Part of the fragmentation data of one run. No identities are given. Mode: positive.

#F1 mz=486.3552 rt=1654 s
major (50-100%): m/z 106.050; 115.865; 191.106; 227.908; 254.105; 258.820; 283.263; 309.029; 329.170; 371.410

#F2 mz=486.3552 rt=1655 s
major (50-100%): m/z 399.276; 468.350
moderate (15-50%): m/z 469.266
minor (0-15%): m/z 398.257; 401.207; 426.304; 428.405; 451.306; 467.427; 477.477

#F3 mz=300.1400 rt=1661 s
major (50-100%): m/z 199.048; 282.174; 283.170
moderate (15-50%): m/z 200.160; 240.149
minor (0-15%): m/z 239.208; 244.164; 254.188; 258.160; 265.234

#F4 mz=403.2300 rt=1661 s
major (50-100%): m/z 283.263
moderate (15-50%): m/z 284.267
minor (0-15%): m/z 384.228; 385.231

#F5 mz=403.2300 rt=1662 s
major (50-100%): m/z 283.267
moderate (15-50%): m/z 284.282; 329.191; 385.353
minor (0-15%): m/z 273.195; 328.295; 361.164; 384.319; 386.344

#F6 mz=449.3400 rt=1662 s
major (50-100%): m/z 431.377
moderate (15-50%): m/z 141.175; 290.289; 291.196; 335.218; 389.273; 413.385; 432.282
minor (0-15%): m/z 369.407; 391.295

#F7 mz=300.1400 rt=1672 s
major (50-100%): m/z 199.143; 282.189; 283.144
moderate (15-50%): m/z 200.110; 240.247
minor (0-15%): m/z 183.141; 185.204; 225.171; 264.238; 273.070

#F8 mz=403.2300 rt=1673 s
major (50-100%): m/z 283.274
moderate (15-50%): m/z 284.272; 329.177; 385.297
minor (0-15%): m/z 273.130; 361.186; 384.252; 386.268

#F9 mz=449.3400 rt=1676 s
major (50-100%): m/z 109.101; 133.086; 221.054; 335.124; 369.299
moderate (15-50%): m/z 123.041; 123.117; 149.023; 150.026; 230.186

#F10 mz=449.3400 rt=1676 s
major (50-100%): m/z 431.363
moderate (15-50%): m/z 141.134; 290.204; 335.133; 389.222; 432.322
minor (0-15%): m/z 239.139; 291.217; 369.328; 413.277

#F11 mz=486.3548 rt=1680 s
major (50-100%): m/z 112.066; 135.077; 177.114; 182.012; 272.011; 283.263; 343.125; 401.259; 412.921; 417.410

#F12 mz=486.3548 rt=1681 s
major (50-100%): m/z 399.206
moderate (15-50%): m/z 468.407; 469.323
minor (0-15%): m/z 399.915; 401.204; 426.420; 428.248; 450.360; 451.220; 467.314

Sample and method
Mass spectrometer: LTQ Velos ETD
Method: LC-MS/MS lipidomics positive mode
Run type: blank
Dataset: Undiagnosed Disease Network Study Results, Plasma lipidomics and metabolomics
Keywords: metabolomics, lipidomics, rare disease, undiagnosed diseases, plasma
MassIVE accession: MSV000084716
